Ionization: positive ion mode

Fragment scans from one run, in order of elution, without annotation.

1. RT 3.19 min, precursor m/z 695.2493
{"productMz": [678.576,678.382,678.182,669.785,481.169,472.152,471.142,363.124,310.118,309.113,308.103,307.098,259.098,211.063,193.049,152.044,151.039,137.060],
 "y": [5,6,5,3,3,3,5,3,3,7,3,3,12,3,4,8,100,14]}

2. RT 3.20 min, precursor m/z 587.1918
{"productMz": [576.656,558.019,553.189,429.133,419.146,321.114,297.112,277.095,257.081,233.074,231.066,199.039,189.050,152.043,151.039,137.060,133.086,89.061],
 "y": [7,9,8,12,8,13,26,7,11,9,24,12,7,8,100,43,10,7]}

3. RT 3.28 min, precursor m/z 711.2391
{"productMz": [541.177,499.175,366.136,365.131,362.116,351.117,339.122,297.110,259.094,189.052,177.112,153.053,152.043,151.038,144.075,137.059,133.086,89.059],
 "y": [4,6,5,5,5,5,5,4,10,4,6,9,13,100,5,14,15,8]}

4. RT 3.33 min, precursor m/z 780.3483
{"productMz": [780.347,778.289,777.290,753.232,636.335,635.314,634.314,632.295,628.299,617.303,616.303,482.265,410.196,208.098,151.038,147.045,133.088,89.062],
 "y": [5,5,17,6,8,35,100,15,7,9,16,9,7,27,13,18,7,6]}

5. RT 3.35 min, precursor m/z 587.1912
{"productMz": [584.163,558.013,408.152,407.148,389.139,284.101,283.097,256.106,255.102,240.078,227.108,223.076,195.081,152.043,151.040,133.086],
 "y": [3,2,5,17,4,5,28,5,24,3,3,4,5,8,100,2]}

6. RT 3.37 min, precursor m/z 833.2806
{"productMz": [815.267,693.226,682.237,681.230,679.216,663.222,557.180,515.171,513.182,497.163,391.123,325.110,299.096,259.096,153.055,152.042,151.040,137.060],
 "y": [3,4,8,15,4,4,3,4,3,3,4,5,3,8,12,7,100,4]}

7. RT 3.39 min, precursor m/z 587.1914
{"productMz": [558.020,408.154,407.148,309.086,284.099,283.098,257.117,256.108,255.103,240.084,228.111,223.078,195.082,152.043,151.040,137.058,133.088,89.060],
 "y": [9,3,18,2,4,23,2,3,23,3,2,3,5,10,100,2,3,3]}

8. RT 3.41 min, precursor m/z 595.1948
{"productMz": [595.191,593.165,537.155,343.152,250.181,177.113,170.057,166.093,151.041,147.051,137.062],
 "y": [100,4,5,4,9,7,4,5,24,4,7]}

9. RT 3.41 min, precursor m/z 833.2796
{"productMz": [831.258,813.251,683.236,682.230,681.233,679.221,663.222,529.182,515.174,513.191,497.160,339.123,327.089,299.094,259.097,153.054,152.042,151.040],
 "y": [2,8,2,8,17,2,4,2,2,3,3,2,3,2,5,18,13,100]}

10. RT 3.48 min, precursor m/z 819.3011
{"productMz": [733.211,668.260,667.253,553.177,501.190,499.175,483.182,377.143,367.126,327.087,325.103,311.090,259.098,154.059,153.055,152.043,151.040,137.060],
 "y": [4,4,16,4,4,4,5,3,3,7,6,9,10,7,100,6,70,7]}

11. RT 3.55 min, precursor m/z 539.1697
{"productMz": [539.169,359.128,349.145,347.128,335.127,333.114,322.114,321.113,318.122,317.117,307.098,201.091,192.075,191.070,187.075,175.076,151.040,137.060],
 "y": [22,15,16,16,10,14,6,22,7,21,8,6,6,38,8,16,100,24]}

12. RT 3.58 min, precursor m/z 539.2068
{"productMz": [359.128,349.143,347.127,335.129,333.113,321.113,318.124,317.118,307.098,303.103,201.093,192.075,191.071,187.076,175.076,152.043,151.040,137.060],
 "y": [10,9,11,8,10,14,3,14,5,4,4,3,21,4,10,5,100,21]}

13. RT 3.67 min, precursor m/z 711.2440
{"productMz": [385.163,369.158,368.156,367.152,152.043,151.040,137.060],
 "y": [3,3,25,100,3,26,3]}

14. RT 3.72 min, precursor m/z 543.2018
{"productMz": [541.182,417.134,336.131,335.127,334.116,322.116,321.111,318.120,317.120,301.000,280.996,279.001,277.004,192.074,191.071,175.076,151.039,137.060],
 "y": [12,24,9,8,8,8,9,12,8,12,10,26,12,13,21,9,100,11]}

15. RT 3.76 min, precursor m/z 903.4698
{"productMz": [903.471,901.451,901.347,777.170,622.022,543.174,541.178,463.138,259.094,225.079,152.040,151.040,147.066,137.059],
 "y": [100,2,1,1,2,1,1,2,1,1,1,7,1,2]}

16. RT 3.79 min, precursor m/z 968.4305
{"productMz": [968.430,825.403,824.403,823.397,822.396,821.381,820.376,816.380,670.349,614.295,613.292,465.238,410.197,397.182,396.182,297.116,151.039,147.045],
 "y": [18,3,13,52,100,5,9,2,5,2,5,8,4,4,19,2,3,6]}

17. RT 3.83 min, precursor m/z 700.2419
{"productMz": [680.250,644.005,483.179,373.228,349.137,339.122,317.113,307.093,259.096,245.092,203.106,201.094,191.070,153.049,152.045,151.076,151.039,137.059],
 "y": [8,14,9,7,19,15,13,10,10,9,11,8,19,8,10,12,100,54]}

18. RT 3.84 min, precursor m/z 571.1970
{"productMz": [571.192,569.177,526.195,525.191,401.140,390.145,389.138,388.133,364.130,362.115,337.108,277.088,259.098,199.077,175.039,152.043,151.039,137.061],
 "y": [22,9,7,23,13,16,11,19,10,18,13,7,8,15,19,11,100,74]}

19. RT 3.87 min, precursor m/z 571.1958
{"productMz": [571.190,569.187,526.197,525.188,445.132,432.121,390.148,389.136,388.134,363.121,362.118,337.107,259.096,199.077,175.040,151.039,147.043,137.061],
 "y": [19,13,10,20,12,13,11,14,48,20,37,11,18,14,19,100,10,79]}

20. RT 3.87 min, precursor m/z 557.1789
{"productMz": [557.180,391.122,347.119,323.130,307.095,297.066,172.146,171.138,151.038,147.047,137.060],
 "y": [100,4,4,4,3,3,5,37,15,5,7]}

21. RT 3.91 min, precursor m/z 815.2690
{"productMz": [664.231,663.222,662.215,510.165,499.170,498.162,497.162,362.118,351.126,327.087,325.109,319.093,311.094,259.096,153.056,152.042,151.040,137.062],
 "y": [7,14,17,8,11,11,22,8,9,35,9,7,26,7,60,9,100,7]}

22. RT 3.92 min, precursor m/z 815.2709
{"productMz": [665.240,663.227,662.215,510.170,499.172,498.165,497.160,351.124,339.120,328.088,327.087,312.096,311.091,259.098,154.058,153.056,152.041,151.040],
 "y": [10,9,14,6,13,7,21,9,8,9,42,8,33,10,8,69,8,100]}

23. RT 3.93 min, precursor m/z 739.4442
{"productMz": [739.447,737.259,339.126,307.099,297.105,233.085,151.039,137.058],
 "y": [100,3,4,3,5,3,18,5]}

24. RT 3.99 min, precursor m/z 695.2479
{"productMz": [695.253,622.023,542.186,514.159,499.171,369.135,363.119,345.111,341.096,339.123,326.110,308.102,307.102,267.062,194.085,152.044,151.040,137.061],
 "y": [9,7,5,9,5,8,5,5,5,8,6,6,11,5,6,13,100,14]}

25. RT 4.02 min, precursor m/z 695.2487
{"productMz": [695.239,693.229,622.026,500.183,393.133,391.116,367.150,337.107,327.118,326.115,325.109,315.100,233.081,189.094,152.044,151.075,151.040,137.059],
 "y": [17,14,7,13,8,9,9,7,10,21,13,7,8,7,19,14,100,18]}

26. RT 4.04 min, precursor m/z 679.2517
{"productMz": [679.252,677.237,650.249,527.181,526.199,365.134,364.131,363.121,339.123,326.107,325.108,307.096,297.111,259.098,153.054,152.042,151.040,137.060],
 "y": [19,10,11,15,9,9,11,10,28,10,13,16,16,20,21,9,100,46]}

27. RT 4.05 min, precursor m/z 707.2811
{"productMz": [707.284,705.259,691.288,644.010,437.194,367.155,341.143,339.121,297.116,191.070,152.043,151.039],
 "y": [100,11,8,10,7,5,6,11,6,10,9,39]}

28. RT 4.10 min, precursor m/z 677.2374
{"productMz": [677.238,527.203,526.199,375.124,351.122,327.124,326.113,325.108,323.127,320.100,319.097,297.113,294.087,293.082,265.087,189.055,151.039,137.060],
 "y": [34,18,43,11,25,11,13,65,25,11,22,13,12,47,13,10,100,41]}

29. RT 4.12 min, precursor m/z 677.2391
{"productMz": [677.234,527.197,526.198,417.134,364.129,351.122,337.143,326.108,325.107,323.131,319.096,297.112,293.082,265.088,189.056,152.043,151.039,137.061],
 "y": [42,21,35,11,23,21,16,10,77,16,32,15,34,15,15,10,100,36]}

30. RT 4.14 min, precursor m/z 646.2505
{"productMz": [521.195,349.146,347.129,336.131,335.128,333.115,323.130,321.114,317.117,307.098,303.103,299.127,298.117,297.112,201.091,187.075,175.075,137.061],
 "y": [13,11,19,8,39,27,8,19,13,8,10,12,12,100,32,35,16,32]}

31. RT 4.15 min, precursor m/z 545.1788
{"productMz": [545.183,543.164,499.137,385.134,368.132,367.124,365.138,364.132,363.120,338.111,335.120,333.113,239.074,221.122,153.056,152.041,151.040,137.062],
 "y": [15,13,5,8,4,9,12,39,9,5,5,6,10,9,4,6,100,19]}

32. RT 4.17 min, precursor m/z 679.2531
{"productMz": [679.250,677.237,528.209,527.205,526.197,525.189,365.136,364.131,363.122,352.161,351.157,325.107,297.113,293.082,191.071,153.055,151.040,137.060],
 "y": [19,17,16,50,33,15,29,100,19,17,79,21,26,16,17,19,97,75]}

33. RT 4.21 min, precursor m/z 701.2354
{"productMz": [701.236,699.362,699.211,644.008,545.173,534.141,374.143,373.145,362.117,339.118,325.101,311.125,297.116,209.061,205.123,151.039,147.046,137.060],
 "y": [100,9,9,11,6,5,5,13,4,11,4,7,7,5,5,33,7,16]}

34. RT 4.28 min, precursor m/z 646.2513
{"productMz": [522.201,521.197,347.127,345.113,335.128,333.110,323.129,321.113,303.103,299.129,298.115,297.113,291.103,202.095,201.091,187.076,175.076,137.060],
 "y": [13,23,40,13,40,59,15,36,16,23,21,100,15,14,75,72,20,41]}

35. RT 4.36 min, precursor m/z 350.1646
{"productMz": [334.076,316.062,298.052,266.084,262.051,248.073,207.137,203.083,197.013,179.003,175.113,165.995,160.991,147.985,138.064,137.060,133.066,105.069],
 "y": [8,17,15,13,10,10,8,7,14,30,41,7,48,12,10,100,32,7]}

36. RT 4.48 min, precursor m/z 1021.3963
{"productMz": [1019.370,869.346,622.033,499.161,498.180,497.161,483.179,359.132,339.121,338.149,297.111,259.099,221.120,205.123,203.105,152.044,151.039,137.060],
 "y": [10,11,12,11,12,23,11,13,18,10,12,16,13,10,10,18,100,25]}

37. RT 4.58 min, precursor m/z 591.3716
{"productMz": [591.372,529.215,512.204,511.205,395.231,184.888,151.038,144.080],
 "y": [100,3,2,5,3,2,3,2]}

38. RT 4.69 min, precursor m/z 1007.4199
{"productMz": [1007.420,484.184,483.183,349.145,347.125,341.174,339.158,339.123,297.111,274.095,259.100,215.106,205.125,204.082,153.062,151.040,137.060,135.043],
 "y": [8,28,81,7,7,8,12,8,8,8,17,7,22,7,7,100,25,7]}

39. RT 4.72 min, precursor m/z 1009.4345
{"productMz": [1009.434,1007.442,484.186,483.182,377.142,349.142,341.172,335.133,311.166,259.098,218.124,217.121,205.126,204.089,152.042,151.074,151.039,137.060],
 "y": [7,7,17,61,7,11,6,10,6,11,7,12,12,7,10,6,100,45]}

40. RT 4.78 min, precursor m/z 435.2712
{"productMz": [435.274,217.104,216.093,215.090,186.087,127.037],
 "y": [37,5,8,100,4,4]}

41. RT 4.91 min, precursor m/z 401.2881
{"productMz": [401.288,397.965,393.967,375.965,373.960,333.946,310.941,309.975,247.938,159.973,147.118,133.971,131.978,126.968,119.956,117.961,116.972,115.963],
 "y": [100,9,7,5,6,5,5,7,7,9,7,7,6,13,10,32,19,37]}

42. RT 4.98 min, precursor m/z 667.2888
{"productMz": [622.033,341.179,339.123,327.123,326.118,307.100,217.124,205.122,203.110,191.107,173.096,165.094,159.081,152.079,151.075,151.039,137.060,135.045],
 "y": [22,14,37,11,41,11,12,12,32,22,15,14,44,11,100,25,48,39]}

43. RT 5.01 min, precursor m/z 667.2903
{"productMz": [667.293,665.271,622.024,529.226,473.160,341.136,339.124,307.094,217.123,205.123,203.108,177.091,165.092,159.084,151.077,151.040,138.063,137.059],
 "y": [10,26,37,11,15,6,30,7,7,9,20,13,37,10,20,26,19,100]}

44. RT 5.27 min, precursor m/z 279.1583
{"productMz": [208.887,190.873,174.901,172.864,156.892,150.025,149.024,121.028,80.948],
 "y": [6,7,12,4,14,7,100,6,4]}

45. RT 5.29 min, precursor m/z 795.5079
{"productMz": [795.746,795.507,795.392,794.399],
 "y": [1,100,1,1]}

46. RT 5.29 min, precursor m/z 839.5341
{"productMz": [839.535,227.201],
 "y": [100,3]}

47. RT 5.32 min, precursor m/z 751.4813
{"productMz": [751.479,359.298],
 "y": [100,1]}

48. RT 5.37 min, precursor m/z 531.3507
{"productMz": [531.351,529.242,331.172,220.177,219.175,156.079,156.008],
 "y": [100,3,3,2,13,6,1]}

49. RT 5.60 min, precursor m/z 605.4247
{"productMz": [605.424,459.291,441.281,234.944,213.930,211.929,193.923,154.990,115.964,113.966],
 "y": [100,5,7,5,8,4,6,7,13,11]}

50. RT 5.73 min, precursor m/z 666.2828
{"productMz": [664.466,663.472,622.031,341.137,340.130,339.125,328.163,327.163,324.136,309.203,217.088,203.109,151.074,151.039],
 "y": [7,9,16,30,100,13,7,14,5,4,5,14,16,6]}

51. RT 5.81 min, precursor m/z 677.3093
{"productMz": [677.307,675.301,450.239,353.163,352.163,351.157,350.148,349.141,327.157,214.093,213.092,184.075,159.042],
 "y": [71,4,3,4,17,100,17,52,3,4,15,4,33]}

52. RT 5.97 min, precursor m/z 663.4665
{"productMz": [663.465,661.167,622.030,147.118],
 "y": [100,3,11,4]}

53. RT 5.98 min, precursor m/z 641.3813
{"productMz": [641.381,539.242,521.236,441.286,425.275,357.282,283.252,254.959,246.982,236.949,213.932,211.931,195.922,193.925,154.989,144.078,115.963,113.965],
 "y": [100,6,8,5,5,18,5,6,6,11,14,7,5,7,6,5,7,16]}

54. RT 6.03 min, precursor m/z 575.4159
{"productMz": [575.413,572.037,536.274,427.987,414.383,413.378,396.383,395.369,283.262,164.921],
 "y": [100,3,4,3,4,11,3,6,6,6]}

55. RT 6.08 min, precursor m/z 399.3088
{"productMz": [399.308,375.961,373.973,357.140,355.954,353.960,311.294,309.278,247.931,217.107,151.982,133.974,131.974,126.963,119.956,117.961,115.964,109.101],
 "y": [100,1,2,1,1,1,1,2,2,2,1,2,1,2,2,5,12,1]}

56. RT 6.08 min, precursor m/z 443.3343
{"productMz": [443.334,376.100,374.102,359.156,357.136,346.123,345.121,344.127,343.120,342.117,340.320,313.146,281.082,161.134,128.965],
 "y": [100,4,6,5,9,8,4,15,9,25,4,5,4,4,4]}

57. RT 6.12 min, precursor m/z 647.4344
{"productMz": [647.433,453.281,347.197,254.953,238.944,236.949,231.945,215.928,213.931,197.918,195.919,193.923,164.921,156.993,133.974,117.962,115.965,113.966],
 "y": [100,7,6,4,3,13,3,5,12,4,13,5,5,5,4,6,12,4]}

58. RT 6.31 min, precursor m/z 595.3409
{"productMz": [570.324,529.300,513.297,512.321,511.289,510.325,497.261,495.284,469.278,468.288,467.282,465.267,464.265,463.262,453.259,451.239,449.239,294.079],
 "y": [25,20,21,10,16,31,13,13,30,26,100,34,11,29,13,28,28,12]}

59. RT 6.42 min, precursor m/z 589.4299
{"productMz": [589.428,587.565,586.053,558.010,523.271,475.982,142.940,136.921],
 "y": [100,3,6,17,4,3,12,8]}

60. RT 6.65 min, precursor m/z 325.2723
{"productMz": [325.272,261.899,243.883,238.878,230.863,220.870,215.892],
 "y": [100,5,11,8,7,5,11]}

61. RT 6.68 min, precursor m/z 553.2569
{"productMz": [553.255,551.629,550.625,511.289,419.180,264.264,144.932,142.939],
 "y": [100,10,24,2,7,2,3,42]}

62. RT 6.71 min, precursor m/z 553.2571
{"productMz": [553.259,551.631,550.626,264.267,251.262,191.174,142.940],
 "y": [30,30,69,5,6,5,100]}

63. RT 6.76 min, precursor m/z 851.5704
{"productMz": [851.572,848.543,164.919,121.102],
 "y": [100,2,6,2]}

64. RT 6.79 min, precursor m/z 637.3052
{"productMz": [637.305,583.249,582.246,581.242,527.187,526.184,525.180,469.117,394.091,393.087,338.027,337.024,295.110,239.047,147.118],
 "y": [35,5,36,100,2,12,40,7,6,34,3,29,2,4,6]}

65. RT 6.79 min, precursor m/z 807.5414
{"productMz": [807.543,805.005,804.509,747.211,731.195,729.203,728.193,727.198,661.288,660.291,659.283,581.245,283.264,173.081],
 "y": [100,2,1,1,1,3,1,2,1,2,6,1,1,4]}

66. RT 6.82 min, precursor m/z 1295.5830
{"productMz": [661.295,660.290,659.287,639.306,638.309,637.305,581.242],
 "y": [8,36,100,2,5,13,4]}

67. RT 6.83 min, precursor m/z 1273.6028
{"productMz": [660.285,659.289,639.315,638.308,637.305,583.248,582.249,581.242,525.175],
 "y": [5,12,7,40,100,4,15,41,7]}

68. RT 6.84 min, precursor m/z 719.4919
{"productMz": [719.490,660.290,659.289,414.302,195.004,184.076,164.920,142.942,80.950],
 "y": [100,1,3,1,1,4,1,1,1]}

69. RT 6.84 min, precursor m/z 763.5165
{"productMz": [763.520,761.497,760.989,760.492,721.269,464.294],
 "y": [100,7,14,19,5,8]}

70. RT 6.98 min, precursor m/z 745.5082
{"productMz": [745.507,701.515,466.304,369.353,339.175,310.284,164.919,161.134],
 "y": [100,1,1,1,1,1,1,1]}

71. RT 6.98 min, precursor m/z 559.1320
{"productMz": [559.132,557.358,358.072,357.068,244.062],
 "y": [100,3,2,3,2]}

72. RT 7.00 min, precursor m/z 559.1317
{"productMz": [559.131,357.073,301.064,184.890,163.074],
 "y": [100,3,2,3,3]}

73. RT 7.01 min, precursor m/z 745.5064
{"productMz": [745.506,701.501,369.348],
 "y": [100,9,6]}

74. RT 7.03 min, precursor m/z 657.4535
{"productMz": [657.455,654.515,358.281,357.279,340.273,339.267,301.221,195.139,149.134,136.061,133.089],
 "y": [100,1,2,8,1,1,1,1,1,1,1]}
